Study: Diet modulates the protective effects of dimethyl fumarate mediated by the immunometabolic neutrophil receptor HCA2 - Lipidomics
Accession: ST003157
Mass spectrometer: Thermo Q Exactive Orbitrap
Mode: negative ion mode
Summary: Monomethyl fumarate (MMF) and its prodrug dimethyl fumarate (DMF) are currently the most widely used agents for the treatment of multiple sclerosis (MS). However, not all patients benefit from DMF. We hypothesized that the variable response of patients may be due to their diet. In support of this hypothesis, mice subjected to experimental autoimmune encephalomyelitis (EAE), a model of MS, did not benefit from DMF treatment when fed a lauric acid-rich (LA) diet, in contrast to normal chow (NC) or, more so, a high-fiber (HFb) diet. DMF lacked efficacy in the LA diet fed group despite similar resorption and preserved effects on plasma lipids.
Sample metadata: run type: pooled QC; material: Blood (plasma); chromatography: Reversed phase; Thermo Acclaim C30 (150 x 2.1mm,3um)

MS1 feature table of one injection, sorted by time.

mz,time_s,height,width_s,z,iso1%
1540.7214,1702,3.1e4,104,-,-
1231.7927,1707,2.7e4,11,-,-
571.8504,1708,1.5e5,10,1,15
557.8346,1708,1.1e5,8,-,-
483.7974,1708,3.7e4,60,-,-
674.7257,1708,3.3e4,33,-,-
380.9217,1708,3.0e4,14,-,-
793.8401,1708,3.0e4,7,-,-
673.7444,1708,2.9e4,17,-,-
691.4523,1708,2.7e4,27,1,63
1554.7375,1710,2.9e4,66,-,-
1215.8030,1711,3.4e4,35,-,-
780.8779,1714,3.1e4,15,-,-
976.8479,1714,3.0e4,78,-,-
1250.0523,1715,3.6e4,38,-,-
1124.7664,1715,2.9e4,7,-,-
1065.8158,1717,4.6e4,458,-,-
1134.7947,1717,3.1e4,75,-,-
1306.1148,1718,2.9e4,62,-,-
1030.8198,1718,2.8e4,61,-,-
1051.7776,1720,2.7e4,66,-,-
1044.8345,1731,3.2e4,45,-,-
634.8891,1733,3.4e4,142,-,-
1217.7770,1734,3.4e4,107,-,-
793.8384,1734,2.8e4,33,-,-
1296.8043,1738,3.2e4,36,-,-
1002.8085,1748,2.8e4,72,-,-
1405.7515,1754,2.8e4,15,-,-
684.7472,1756,2.9e4,13,-,-
1418.7664,1757,5.1e4,67,-,-
753.8539,1760,2.9e4,29,-,-
1066.8067,1761,3.9e4,28,-,-
1071.8222,1761,3.0e4,59,-,-
595.4230,1763,3.4e4,203,-,-
1326.7316,1766,2.8e4,94,-,-
1394.7194,1770,3.0e4,20,-,-
1269.7714,1774,2.9e4,88,-,-
1133.8009,1777,4.2e4,559,-,-
878.8500,1779,2.7e4,61,-,-
1540.7206,1781,2.9e4,59,-,-
662.8709,1781,2.7e4,72,-,-
1134.7965,1784,2.9e4,99,-,-
908.8600,1799,3.0e4,28,-,-
1030.8198,1799,3.0e4,47,-,-
1183.9619,1799,2.7e4,122,-,-
793.8387,1804,2.7e4,41,-,-
770.8642,1812,3.1e4,9,-,-
1079.8283,1818,3.6e4,65,-,-
1351.7754,1826,3.0e4,12,-,-
793.8395,1827,2.7e4,18,-,-
929.8193,1834,3.1e4,12,-,-
910.6770,1839,2.8e4,294,-,-
1037.8256,1843,2.8e4,15,-,-
772.8845,1843,2.8e4,102,-,-
1022.7983,1846,2.7e4,110,-,-
1134.7973,1852,2.7e4,15,-,-
785.5751,1855,2.8e4,23,-,-
566.9010,1857,3.2e4,28,-,-
1296.8043,1866,3.1e4,37,-,-
1326.7309,1870,2.7e4,37,-,-
724.4291,1876,3.0e4,432,-,-
836.8875,1878,2.9e4,107,-,-
834.8495,1882,2.8e4,187,-,-
1408.7335,1882,2.8e4,12,-,-
793.8392,1883,3.6e4,81,-,-
1472.7361,1887,3.4e4,43,-,-
908.8603,1888,2.8e4,37,-,-
772.8846,1890,2.8e4,37,-,-
566.9010,1892,3.0e4,89,-,-
1215.7973,1901,2.7e4,10,-,-
854.6144,1903,4.2e4,331,-,-
954.8078,1903,2.8e4,41,-,-
1066.8101,1905,3.5e4,22,-,-
816.5537,1909,6.1e4,344,-,-
684.7475,1909,3.7e4,17,-,-
790.5220,1909,3.6e4,18,-,-
756.5044,1909,3.5e4,341,-,-
521.8922,1909,3.5e4,65,-,-
673.4138,1909,3.0e4,17,-,-
755.7475,1909,2.9e4,239,-,-
997.8107,1909,2.8e4,7,-,-
855.6173,1909,2.8e4,130,-,-
473.0913,1909,2.7e4,21,-,-
502.7808,1909,2.7e4,33,-,-
676.3970,1911,2.6e5,406,1,41
704.4285,1911,1.7e5,435,1,54
648.3658,1911,1.6e5,408,-,-
732.4599,1911,1.3e5,408,-,-
760.4912,1911,9.5e4,490,-,-
666.3684,1911,8.8e4,381,1,40
650.3630,1911,7.2e4,144,-,-
788.5224,1911,7.2e4,231,-,-
743.4919,1911,7.1e4,370,-,-
690.4492,1911,5.3e4,108,1,48
734.4581,1911,5.2e4,408,-,-
638.3370,1911,4.7e4,121,1,46
784.5723,1911,3.7e4,183,1,47
882.6458,1911,3.7e4,91,1,64
662.4181,1911,3.3e4,115,-,-
827.5860,1911,3.2e4,56,-,-
469.7815,1911,3.1e4,30,-,-
572.8526,1911,3.0e4,21,-,-
1269.7695,1912,2.8e4,122,-,-
1365.9765,1917,2.9e4,266,-,-
1030.8207,1917,2.8e4,28,-,-
1326.7315,1920,3.1e4,23,-,-
861.8276,1924,3.8e4,68,-,-
1217.7785,1924,2.9e4,58,-,-
1079.8267,1927,3.5e4,27,-,-
929.8193,1927,3.2e4,15,-,-
1037.8257,1939,3.1e4,32,-,-
1133.7974,1946,3.1e4,28,-,-
793.8392,1949,3.7e4,146,-,-
1364.7916,1952,2.8e4,52,-,-
978.7599,1966,3.7e4,82,-,-
818.5537,1966,2.8e4,70,-,-
651.3660,1966,2.7e4,153,-,-
656.7161,1973,2.8e4,30,-,-
1540.7212,1973,2.8e4,61,-,-
1277.0807,1974,2.8e4,57,-,-
1027.8308,1980,3.1e4,179,-,-
1250.0518,1990,3.0e4,49,-,-
1030.8185,1995,2.7e4,44,-,-
1095.8182,2004,2.9e4,29,-,-
1155.9304,2004,2.8e4,60,1,74
1272.7604,2005,3.3e4,73,-,-
1258.7443,2009,3.7e4,118,-,-
1105.8112,2016,2.9e4,16,-,-
1217.7778,2016,2.8e4,77,-,-
746.5121,2016,2.8e4,366,-,-
1022.7981,2026,2.9e4,221,-,-
866.8333,2033,3.3e4,70,-,-
878.8502,2033,3.1e4,76,-,-
1283.7887,2033,3.0e4,34,-,-
679.3972,2034,4.2e4,244,-,-
1066.8077,2034,3.6e4,77,-,-
762.4898,2042,4.0e4,312,-,-
1046.7470,2044,3.0e4,104,-,-
502.7807,2044,2.8e4,78,-,-
639.8369,2044,2.7e4,24,-,-
649.3687,2045,6.9e4,219,-,-
733.4630,2045,6.4e4,420,-,-
514.8004,2045,6.1e4,142,-,-
670.7317,2045,5.3e4,29,-,-
789.5257,2045,4.1e4,65,-,-
674.7255,2045,3.5e4,53,-,-
656.7161,2045,3.2e4,32,-,-
688.7409,2045,3.1e4,41,-,-
817.5571,2045,3.0e4,163,-,-
678.3945,2046,1.2e5,172,-,-
438.0986,2046,9.9e4,456,-,-
428.0698,2046,5.7e4,535,-,-
694.3997,2046,5.1e4,366,-,-
638.8215,2046,4.8e4,330,-,-
722.4314,2046,4.2e4,13,-,-
483.7973,2046,3.9e4,57,-,-
1002.8089,2052,3.0e4,157,-,-
702.8772,2052,2.9e4,38,-,-
910.7721,2054,3.6e4,512,-,-
1326.7317,2054,2.7e4,16,-,-
1133.7969,2061,3.5e4,109,1,61
861.8274,2066,3.6e4,120,-,-
1037.8266,2070,3.2e4,35,1,62
473.0914,2071,2.9e4,206,-,-
570.8335,2074,3.4e4,379,-,-
690.4132,2074,3.3e4,77,-,-
997.8296,2077,4.2e4,163,-,-
761.4941,2079,5.1e4,420,-,-
1272.7605,2079,4.1e4,49,-,-
872.6169,2082,3.3e4,159,-,-
812.6037,2092,2.9e4,392,-,-
718.4806,2095,4.2e4,221,-,-
634.8888,2103,3.4e4,15,-,-
702.8767,2109,2.8e4,15,-,-
774.7966,2112,3.9e4,459,-,-
452.1508,2114,2.9e4,123,-,-
1277.0811,2114,2.7e4,191,-,-
672.4461,2115,6.1e4,255,-,-
771.5230,2115,5.6e4,277,1,33
888.5985,2115,3.0e4,37,1,73
844.5850,2119,4.4e4,377,-,-
875.8721,2122,5.1e4,26,-,-
756.5408,2123,4.7e4,388,-,-
774.5432,2130,2.7e4,119,-,-
779.8271,2139,6.2e4,543,-,-
1326.7319,2146,3.5e4,104,-,-
962.8311,2147,4.2e4,50,-,-
691.4521,2152,3.2e4,269,-,-
1134.7948,2156,2.7e4,42,-,-
634.8890,2160,2.9e4,46,-,-
1098.8061,2164,3.4e4,13,-,-
976.8472,2165,2.8e4,84,-,-
728.4733,2169,5.0e4,389,-,-
1071.8216,2169,3.1e4,13,-,-
1114.7339,2171,2.8e4,33,-,-
442.8944,2171,2.8e4,38,-,-
730.8583,2173,2.8e4,50,-,-
624.8044,2179,5.0e4,310,-,-
1066.8095,2179,3.0e4,73,-,-
503.8818,2200,5.2e4,15,-,-
